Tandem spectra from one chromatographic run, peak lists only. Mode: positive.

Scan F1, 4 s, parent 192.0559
peaks:
- mz: 151.0293
  rel_int: 1.00
- mz: 169.0398
  rel_int: 0.60
- mz: 153.0275
  rel_int: 0.17
- mz: 149.0137
  rel_int: 0.14
- mz: 167.0243
  rel_int: 0.11
- mz: 171.0380
  rel_int: 0.10
- mz: 179.0355
  rel_int: 0.09
- mz: 107.9599
  rel_int: 0.08
- mz: 152.0325
  rel_int: 0.05
- mz: 87.0918
  rel_int: 0.05
- mz: 123.9645
  rel_int: 0.04
- mz: 151.9498
  rel_int: 0.03
- mz: 128.0197
  rel_int: 0.03
- mz: 192.0562
  rel_int: 0.03
- mz: 177.0199
  rel_int: 0.03
- mz: 170.0432
  rel_int: 0.02
- mz: 87.0441
  rel_int: 0.02
- mz: 170.0065
  rel_int: 0.02
- mz: 105.9631
  rel_int: 0.02
- mz: 170.9730
  rel_int: 0.02
- mz: 134.9980
  rel_int: 0.02
- mz: 181.0336
  rel_int: 0.01

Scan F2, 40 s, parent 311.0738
peaks:
- mz: 311.0737
  rel_int: 1.00
- mz: 185.0421
  rel_int: 0.10
- mz: 70.0654
  rel_int: 0.08
- mz: 248.9005
  rel_int: 0.07
- mz: 149.0210
  rel_int: 0.05
- mz: 136.0762
  rel_int: 0.04
- mz: 160.0889
  rel_int: 0.04
- mz: 84.0808
  rel_int: 0.04
- mz: 116.0707
  rel_int: 0.04
- mz: 167.1619
  rel_int: 0.04
- mz: 266.9116
  rel_int: 0.04
- mz: 230.8903
  rel_int: 0.04
- mz: 139.9296
  rel_int: 0.04
- mz: 182.0807
  rel_int: 0.04
- mz: 152.0700
  rel_int: 0.03
- mz: 225.1818
  rel_int: 0.03
- mz: 184.0476
  rel_int: 0.03

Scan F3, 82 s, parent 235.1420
peaks:
- mz: 235.1417
  rel_int: 1.00
- mz: 90.9767
  rel_int: 0.56
- mz: 213.9228
  rel_int: 0.28
- mz: 183.9126
  rel_int: 0.09
- mz: 151.0294
  rel_int: 0.08
- mz: 174.0793
  rel_int: 0.07
- mz: 93.8610
  rel_int: 0.07
- mz: 203.7771
  rel_int: 0.06
- mz: 98.8539
  rel_int: 0.06
- mz: 81.8711
  rel_int: 0.06

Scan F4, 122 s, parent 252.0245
peaks:
- mz: 252.0242
  rel_int: 1.00
- mz: 162.0550
  rel_int: 0.16
- mz: 87.0440
  rel_int: 0.14
- mz: 133.0859
  rel_int: 0.10
- mz: 90.9767
  rel_int: 0.08
- mz: 74.0714
  rel_int: 0.08

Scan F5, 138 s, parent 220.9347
peaks:
- mz: 90.9766
  rel_int: 1.00
- mz: 176.0708
  rel_int: 0.17
- mz: 58.0656
  rel_int: 0.07
- mz: 139.9631
  rel_int: 0.06
- mz: 204.1018
  rel_int: 0.06
- mz: 198.9791
  rel_int: 0.05
- mz: 124.8802
  rel_int: 0.05
- mz: 110.0136
  rel_int: 0.04
- mz: 77.0610
  rel_int: 0.04
- mz: 159.0762
  rel_int: 0.04
- mz: 71.9753
  rel_int: 0.04
- mz: 100.8857
  rel_int: 0.04
- mz: 88.0350
  rel_int: 0.04

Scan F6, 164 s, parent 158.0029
peaks:
- mz: 106.9920
  rel_int: 1.00
- mz: 125.0027
  rel_int: 0.91
- mz: 128.9510
  rel_int: 0.49
- mz: 113.9638
  rel_int: 0.39
- mz: 97.0077
  rel_int: 0.37
- mz: 55.9349
  rel_int: 0.34
- mz: 135.9456
  rel_int: 0.25
- mz: 78.9972
  rel_int: 0.19
- mz: 90.9767
  rel_int: 0.14
- mz: 146.9615
  rel_int: 0.14
- mz: 131.9745
  rel_int: 0.13
- mz: 90.9477
  rel_int: 0.10
- mz: 72.9373
  rel_int: 0.10
- mz: 88.9684
  rel_int: 0.09
- mz: 125.9615
  rel_int: 0.06
- mz: 153.9563
  rel_int: 0.05
- mz: 107.9507
  rel_int: 0.05
- mz: 111.9685
  rel_int: 0.05
- mz: 141.9591
  rel_int: 0.04
- mz: 89.9400
  rel_int: 0.04
- mz: 97.0649
  rel_int: 0.04
- mz: 86.0966
  rel_int: 0.04

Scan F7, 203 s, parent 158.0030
peaks:
- mz: 106.9920
  rel_int: 1.00
- mz: 125.0028
  rel_int: 0.90
- mz: 128.9509
  rel_int: 0.39
- mz: 113.9639
  rel_int: 0.31
- mz: 90.9767
  rel_int: 0.26
- mz: 97.0077
  rel_int: 0.26
- mz: 55.9349
  rel_int: 0.19
- mz: 78.9972
  rel_int: 0.18
- mz: 135.9456
  rel_int: 0.11
- mz: 146.9615
  rel_int: 0.10
- mz: 131.9745
  rel_int: 0.09
- mz: 112.1122
  rel_int: 0.08
- mz: 90.9477
  rel_int: 0.08
- mz: 72.9373
  rel_int: 0.07
- mz: 88.9684
  rel_int: 0.07
- mz: 153.9560
  rel_int: 0.06
- mz: 111.9682
  rel_int: 0.05
- mz: 107.9504
  rel_int: 0.05
- mz: 121.9664
  rel_int: 0.05
- mz: 158.0026
  rel_int: 0.04
- mz: 112.0759
  rel_int: 0.04
- mz: 130.0078
  rel_int: 0.04

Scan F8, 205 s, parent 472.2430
peaks:
- mz: 180.1021
  rel_int: 1.00
- mz: 347.1601
  rel_int: 0.28
- mz: 303.1703
  rel_int: 0.22
- mz: 181.1054
  rel_int: 0.12
- mz: 168.0657
  rel_int: 0.06
- mz: 348.1637
  rel_int: 0.05
- mz: 124.0759
  rel_int: 0.05
- mz: 304.1735
  rel_int: 0.05
- mz: 472.2446
  rel_int: 0.02
- mz: 166.0864
  rel_int: 0.01
- mz: 383.2940
  rel_int: 0.01
- mz: 168.1022
  rel_int: 0.01

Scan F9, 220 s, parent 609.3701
peaks:
- mz: 180.1021
  rel_int: 1.00
- mz: 303.1703
  rel_int: 0.39
- mz: 124.0759
  rel_int: 0.11
- mz: 181.1055
  rel_int: 0.09
- mz: 304.1737
  rel_int: 0.08
- mz: 182.0814
  rel_int: 0.03
- mz: 317.1494
  rel_int: 0.03
- mz: 164.0705
  rel_int: 0.02
- mz: 287.1392
  rel_int: 0.02
- mz: 484.2449
  rel_int: 0.01
- mz: 347.1601
  rel_int: 0.01
- mz: 138.0918
  rel_int: 0.01

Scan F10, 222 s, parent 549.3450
peaks:
- mz: 300.1831
  rel_int: 1.00
- mz: 299.1754
  rel_int: 0.41
- mz: 301.1866
  rel_int: 0.18
- mz: 549.3446
  rel_int: 0.11
- mz: 425.2667
  rel_int: 0.07
- mz: 424.2594
  rel_int: 0.05
- mz: 227.1543
  rel_int: 0.03
- mz: 285.1597
  rel_int: 0.02
- mz: 426.2714
  rel_int: 0.02
- mz: 241.1698
  rel_int: 0.01
- mz: 126.0915
  rel_int: 0.01
- mz: 271.1442
  rel_int: 0.01

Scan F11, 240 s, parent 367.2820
peaks:
- mz: 367.2817
  rel_int: 1.00
- mz: 90.9767
  rel_int: 0.52
- mz: 91.8910
  rel_int: 0.15
- mz: 56.0802
  rel_int: 0.09
- mz: 192.9157
  rel_int: 0.09
- mz: 206.9659
  rel_int: 0.08
- mz: 120.9413
  rel_int: 0.08
- mz: 91.9542
  rel_int: 0.08
- mz: 108.8953
  rel_int: 0.08
- mz: 105.8606
  rel_int: 0.08
- mz: 211.1547
  rel_int: 0.08
- mz: 71.9046
  rel_int: 0.08
- mz: 87.9741
  rel_int: 0.08
- mz: 82.0196
  rel_int: 0.07
- mz: 166.8241
  rel_int: 0.07
- mz: 79.0345
  rel_int: 0.07
- mz: 205.7654
  rel_int: 0.07
- mz: 146.9896
  rel_int: 0.07
- mz: 89.0843
  rel_int: 0.07
- mz: 53.9910
  rel_int: 0.05

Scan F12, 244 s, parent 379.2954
peaks:
- mz: 379.2937
  rel_int: 1.00
- mz: 72.0811
  rel_int: 0.56
- mz: 361.2850
  rel_int: 0.48
- mz: 363.3007
  rel_int: 0.32
- mz: 344.2587
  rel_int: 0.21
- mz: 70.0655
  rel_int: 0.19
- mz: 81.0700
  rel_int: 0.13
- mz: 362.2883
  rel_int: 0.10
- mz: 346.2741
  rel_int: 0.09
- mz: 147.0807
  rel_int: 0.08
- mz: 69.0702
  rel_int: 0.08
- mz: 109.1015
  rel_int: 0.07
- mz: 67.0546
  rel_int: 0.07
- mz: 121.1014
  rel_int: 0.07
- mz: 95.0855
  rel_int: 0.07
- mz: 255.1750
  rel_int: 0.06
- mz: 345.2621
  rel_int: 0.06
- mz: 107.0858
  rel_int: 0.06
- mz: 123.1171
  rel_int: 0.06
- mz: 90.9766
  rel_int: 0.06
- mz: 97.0650
  rel_int: 0.06
- mz: 175.0757
  rel_int: 0.05

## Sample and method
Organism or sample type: Homo sapiens
Acquired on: Q Exactive
Study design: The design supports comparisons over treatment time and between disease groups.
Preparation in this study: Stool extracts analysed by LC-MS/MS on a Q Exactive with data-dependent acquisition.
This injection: time: week 2; clinical group: ulcerative colitis; material: feces
Data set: Untargeted Metabolomics Samples UCSD
